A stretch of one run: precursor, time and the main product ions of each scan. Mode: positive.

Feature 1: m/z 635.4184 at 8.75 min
- top (>70%): 635.4148
- mid (10-30%): 177.1113, 159.1376, 147.0999, 133.0858
- low (<10%): 193.1334, 191.1280, 186.1240, 145.1206, 129.0883

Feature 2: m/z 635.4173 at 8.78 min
- top (>70%): 635.4156
- mid (10-30%): 191.1284, 159.1374, 133.0855
- low (<10%): 359.2045, 205.1421, 177.1121, 147.1006, 145.1221, 101.0585

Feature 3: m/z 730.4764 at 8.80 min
- top (>70%): 730.4750
- mid (10-30%): 159.1372, 133.0849
- low (<10%): 728.7943, 193.1313, 191.1244, 177.1102, 147.1004, 145.1211, 103.0736

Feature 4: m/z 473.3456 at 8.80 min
- top (>70%): 473.3467
- low (<10%): 121.0621

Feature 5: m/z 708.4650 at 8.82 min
- top (>70%): 708.4618
- mid (10-30%): 159.1376, 147.1002
- low (<10%): 203.1641, 191.1280, 186.1220, 177.1109, 145.1218, 133.0857, 103.0758

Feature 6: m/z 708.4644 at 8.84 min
- top (>70%): 708.4637
- low (<10%): 213.1096, 203.1634, 191.1280, 177.1127, 159.1379, 147.1005, 145.1228, 133.0854, 103.0737

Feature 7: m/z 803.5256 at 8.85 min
- top (>70%): 803.5225
- low (<10%): 200.1332, 186.1239, 179.1181, 177.1119, 164.1084, 159.1368, 147.1015, 145.1220, 133.0852

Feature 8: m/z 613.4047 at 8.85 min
- top (>70%): 613.4020
- mid (10-30%): 610.4005, 203.1619, 191.1279, 177.1119, 159.1376, 147.1001, 145.1228, 133.0853, 103.0733

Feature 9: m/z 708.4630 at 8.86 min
- top (>70%): 708.4623
- mid (10-30%): 159.1377, 147.1010, 133.0855
- low (<10%): 193.1296, 191.1269, 177.1116, 173.1530, 129.0877, 101.0587

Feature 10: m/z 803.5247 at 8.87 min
- top (>70%): 803.5229
- mid (10-30%): 159.1362, 145.1224
- low (<10%): 215.1455, 203.1665, 193.1308, 147.1005, 133.0845, 103.0748, 101.0930

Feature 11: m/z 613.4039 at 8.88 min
- top (>70%): 613.4026
- mid (10-30%): 611.3962, 610.3926, 193.1311, 191.1263, 177.1114, 159.1373, 133.0854
- low (<10%): 179.1157, 147.1008

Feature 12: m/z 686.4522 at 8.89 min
- top (>70%): 686.4495
- mid (10-30%): 684.7695, 133.0850
- low (<10%): 205.1442, 193.1296, 191.1272, 177.1111, 159.1375, 147.1013, 103.0733

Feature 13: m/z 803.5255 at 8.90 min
- top (>70%): 803.5240
- mid (10-30%): 159.1383
- low (<10%): 417.2480, 208.1363, 193.1316, 191.1308, 186.1221, 173.1541, 145.1216, 133.0848

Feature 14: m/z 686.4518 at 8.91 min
- top (>70%): 686.4499
- mid (10-30%): 684.7665, 159.1387, 133.0851
- low (<10%): 203.1667, 191.1275, 177.1127, 147.1005, 103.0753, 101.0588

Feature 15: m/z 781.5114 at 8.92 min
- top (>70%): 781.5097
- mid (10-30%): 159.1376
- low (<10%): 359.1997, 203.1643, 191.1288, 186.1224, 177.1122, 147.1007, 145.1221, 133.0848

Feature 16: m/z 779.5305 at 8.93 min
- top (>70%): 159.1385, 147.1011, 145.1227, 133.0850
- high (30-70%): 247.1933, 193.1272, 191.1278, 189.1470, 186.1244, 161.1173

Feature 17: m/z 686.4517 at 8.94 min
- top (>70%): 686.4503
- mid (10-30%): 684.7681, 177.1137, 147.1013, 133.0852
- low (<10%): 684.4442, 191.1267, 159.1367, 145.1212, 103.0733

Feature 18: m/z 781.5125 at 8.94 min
- top (>70%): 781.5099
- mid (10-30%): 133.0851
- low (<10%): 549.3302, 193.1323, 191.1308, 189.1458, 177.1131, 159.1382, 147.1006, 145.1232

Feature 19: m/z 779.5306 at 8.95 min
- top (>70%): 159.1379, 133.0847
- high (30-70%): 777.4991, 215.1449, 205.1409, 186.1232, 177.1103, 161.1183, 145.1226, 103.0760

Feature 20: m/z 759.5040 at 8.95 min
- top (>70%): 759.4968
- mid (10-30%): 203.1654, 159.1380, 145.1230, 133.0847
- low (<10%): 757.4828, 191.1273, 186.1226, 177.1134, 147.1014

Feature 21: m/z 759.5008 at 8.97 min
- top (>70%): 759.4956
- mid (10-30%): 159.1379, 147.1009, 145.1217, 133.0847, 103.0745
- low (<10%): 203.1670, 189.1474, 186.1241, 177.1116

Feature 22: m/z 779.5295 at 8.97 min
- top (>70%): 159.1376, 133.0850
- high (30-70%): 237.1589, 217.1790, 191.1292, 186.1222, 177.1141, 147.1013, 145.1198, 129.0920

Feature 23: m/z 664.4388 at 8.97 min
- top (>70%): 664.4363
- mid (10-30%): 159.1372, 133.0843
- low (<10%): 203.1633, 199.0939, 191.1288, 177.1122, 173.1537, 147.1010, 103.0730

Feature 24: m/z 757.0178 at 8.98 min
- top (>70%): 159.1385, 133.0859
- high (30-70%): 359.2042, 217.1770, 203.1615, 200.1373, 186.1253, 177.1128, 147.1014, 145.1228

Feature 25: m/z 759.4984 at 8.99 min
- top (>70%): 759.4973
- mid (10-30%): 177.1125, 159.1374, 145.1225, 133.0852
- low (<10%): 203.1642, 193.1287, 191.1258, 186.1216, 147.1006

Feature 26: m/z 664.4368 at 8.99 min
- top (>70%): 664.4375
- mid (10-30%): 159.1375, 147.1003, 133.0849
- low (<10%): 205.1432, 191.1242, 186.1230, 177.1106, 145.1205, 103.0736

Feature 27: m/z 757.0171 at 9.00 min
- top (>70%): 159.1371
- high (30-70%): 222.1474, 203.1628, 164.1079, 147.0996, 145.1202, 133.0856
- mid (10-30%): 191.1252, 186.1217, 173.1501

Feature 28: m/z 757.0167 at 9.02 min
- top (>70%): 159.1386, 145.1226, 133.0850
- high (30-70%): 205.1435, 203.1629, 193.1296, 177.1111, 147.1003, 129.0875, 115.1106

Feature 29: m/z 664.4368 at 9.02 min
- top (>70%): 664.4374
- mid (10-30%): 147.1010, 133.0850
- low (<10%): 215.1451, 205.1437, 191.1286, 177.1127, 171.1154, 159.1391, 145.1227

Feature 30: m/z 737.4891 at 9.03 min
- top (>70%): 737.4825
- mid (10-30%): 159.1370, 147.1004, 145.1194, 133.0853
- low (<10%): 203.1655, 191.1267, 177.1116, 161.1189, 103.0745

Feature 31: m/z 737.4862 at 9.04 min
- top (>70%): 737.4834
- mid (10-30%): 133.0858
- low (<10%): 235.1509, 203.1629, 191.1254, 186.1215, 177.1119, 159.1388, 147.1000, 103.0738

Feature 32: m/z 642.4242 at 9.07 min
- top (>70%): 642.4214
- high (30-70%): 640.7410
- mid (10-30%): 133.0851
- low (<10%): 203.1651, 191.1259, 177.1118, 159.1391, 147.1016, 145.1214, 103.0740

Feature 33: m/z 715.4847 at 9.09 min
- top (>70%): 177.1099, 147.1001, 133.0838
- high (30-70%): 222.1505, 191.1276, 186.1230, 161.1133, 159.1380, 129.0902, 103.0742

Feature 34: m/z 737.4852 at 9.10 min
- top (>70%): 737.4853
- mid (10-30%): 133.0849
- low (<10%): 215.1456, 213.1078, 193.1320, 191.1276, 177.1116, 159.1378, 147.1018, 145.1210

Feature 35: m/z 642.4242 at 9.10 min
- top (>70%): 642.4233
- mid (10-30%): 640.7411, 159.1371, 133.0860
- low (<10%): 217.1794, 213.1080, 177.1142, 173.1536, 147.1005, 101.0579

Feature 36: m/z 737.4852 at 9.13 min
- top (>70%): 737.4838
- mid (10-30%): 159.1389, 133.0850
- low (<10%): 191.1282, 179.1156, 177.1108, 173.1524, 147.1011, 145.1207, 129.0896

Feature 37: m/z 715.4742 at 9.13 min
- top (>70%): 715.4694
- mid (10-30%): 191.1270, 159.1383, 133.0863
- low (<10%): 203.1637, 186.1233, 177.1112, 147.1013, 145.1210, 103.0745

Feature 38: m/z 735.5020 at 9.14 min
- top (>70%): 159.1357, 133.0856
- high (30-70%): 205.1429, 193.1316, 186.1259, 179.1150, 177.1126, 147.1021, 145.1234
- mid (10-30%): 359.2078

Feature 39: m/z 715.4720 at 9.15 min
- top (>70%): 715.4709
- low (<10%): 203.1636, 191.1275, 177.1123, 159.1376, 147.1012, 145.1217, 133.0844, 103.0748, 101.0563

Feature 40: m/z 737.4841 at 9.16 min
- top (>70%): 737.4814
- mid (10-30%): 159.1364, 147.1026, 133.0848
- low (<10%): 222.1491, 213.1084, 191.1270, 177.1104, 173.1516, 103.0744

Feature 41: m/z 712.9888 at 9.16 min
- top (>70%): 159.1371, 145.1215, 133.0855
- high (30-70%): 203.1654, 193.1313, 177.1118, 147.1015
- mid (10-30%): 237.1561, 213.1069, 186.1214

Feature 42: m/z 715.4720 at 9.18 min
- top (>70%): 715.4701
- mid (10-30%): 177.1122, 159.1371, 133.0859
- low (<10%): 205.1412, 200.1366, 193.1311, 186.1214, 147.1002, 103.0732

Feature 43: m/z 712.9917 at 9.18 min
- top (>70%): 159.1354, 133.0863
- high (30-70%): 203.1633, 193.1310, 191.1265, 177.1116, 147.1001
- mid (10-30%): 186.1241, 173.1544, 145.1200

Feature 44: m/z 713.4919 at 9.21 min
- top (>70%): 159.1376, 133.0859
- high (30-70%): 200.1382, 191.1281, 186.1221, 177.1121, 147.1018, 145.1228, 103.0731
- mid (10-30%): 203.1638

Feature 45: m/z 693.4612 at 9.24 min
- top (>70%): 693.4565
- mid (10-30%): 191.1292, 147.1006, 133.0854
- low (<10%): 205.1445, 203.1641, 177.1123, 164.1117, 159.1386, 103.0748

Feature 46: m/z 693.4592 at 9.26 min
- top (>70%): 693.4583
- mid (10-30%): 191.1301, 177.1112, 159.1383, 147.1004, 145.1215, 133.0855
- low (<10%): 171.1209, 117.0899, 103.0759

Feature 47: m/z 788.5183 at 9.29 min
- top (>70%): 788.5174
- low (<10%): 222.1508, 200.1367, 193.1316, 177.1120, 173.1522, 159.1369, 147.1000, 145.1221, 133.0842

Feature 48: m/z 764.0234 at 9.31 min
- top (>70%): 159.1365
- high (30-70%): 205.1422, 203.1608, 186.1216, 177.1106, 147.1009, 145.1221, 133.0850, 115.1118, 103.0723

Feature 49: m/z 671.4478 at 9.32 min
- top (>70%): 671.4427
- high (30-70%): 589.4280
- mid (10-30%): 203.1662, 191.1268, 177.1102, 159.1370, 147.1008, 145.1230, 133.0861, 129.0893

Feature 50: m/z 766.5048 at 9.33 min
- top (>70%): 766.5045
- mid (10-30%): 159.1376, 133.0834
- low (<10%): 203.1655, 193.1311, 177.1116, 173.1541, 147.1021, 145.1231, 103.0736

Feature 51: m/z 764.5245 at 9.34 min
- top (>70%): 222.1513, 193.1290, 177.1111, 159.1385
- high (30-70%): 359.2141, 213.1128, 208.1362, 203.1646, 191.1278, 133.0850

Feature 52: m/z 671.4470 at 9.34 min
- top (>70%): 671.4444
- mid (10-30%): 159.1384, 147.1022, 133.0858
- low (<10%): 589.4268, 215.1455, 203.1639, 177.1108, 145.1234, 103.0747

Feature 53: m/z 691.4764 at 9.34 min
- top (>70%): 159.1373, 133.0854
- high (30-70%): 689.4330, 205.1447, 193.1289, 191.1265, 147.1016, 145.1215, 115.1102, 103.0743

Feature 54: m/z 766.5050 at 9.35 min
- top (>70%): 766.5038
- mid (10-30%): 159.1368
- low (<10%): 193.1335, 191.1269, 186.1227, 178.1240, 177.1136, 171.1183, 147.0993, 133.0874

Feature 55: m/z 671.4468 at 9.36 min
- top (>70%): 671.4435
- mid (10-30%): 186.1233, 147.1020, 133.0855
- low (<10%): 203.1646, 193.1326, 191.1267, 159.1388, 145.1225, 103.0745

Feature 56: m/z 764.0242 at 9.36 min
- top (>70%): 159.1375, 133.0869
- high (30-70%): 217.1802, 205.1423, 203.1643, 200.1357, 177.1100, 173.1535, 147.1006, 103.0740

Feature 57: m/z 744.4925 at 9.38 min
- top (>70%): 744.4922
- mid (10-30%): 742.8054, 159.1373, 133.0849, 103.0737
- low (<10%): 205.1444, 193.1291, 191.1251, 177.1130, 147.1008

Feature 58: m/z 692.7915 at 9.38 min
- top (>70%): 159.1378, 147.1027, 133.0852
- high (30-70%): 461.2776, 203.1661, 193.1319, 191.1279, 177.1105, 145.1218, 115.1094

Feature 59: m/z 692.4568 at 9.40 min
- top (>70%): 191.1273, 177.1123, 159.1370, 133.0854
- high (30-70%): 692.4492, 203.1631, 179.1137, 147.0992, 145.1196, 103.0733

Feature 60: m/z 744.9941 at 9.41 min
- top (>70%): 744.9916
- mid (10-30%): 743.4784, 743.1453, 742.8063, 193.1290, 159.1369, 133.0849
- low (<10%): 186.1191, 177.1116, 147.1030

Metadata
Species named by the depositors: Homo sapiens
Acquired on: maXis
This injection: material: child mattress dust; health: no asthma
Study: Mattress Dust
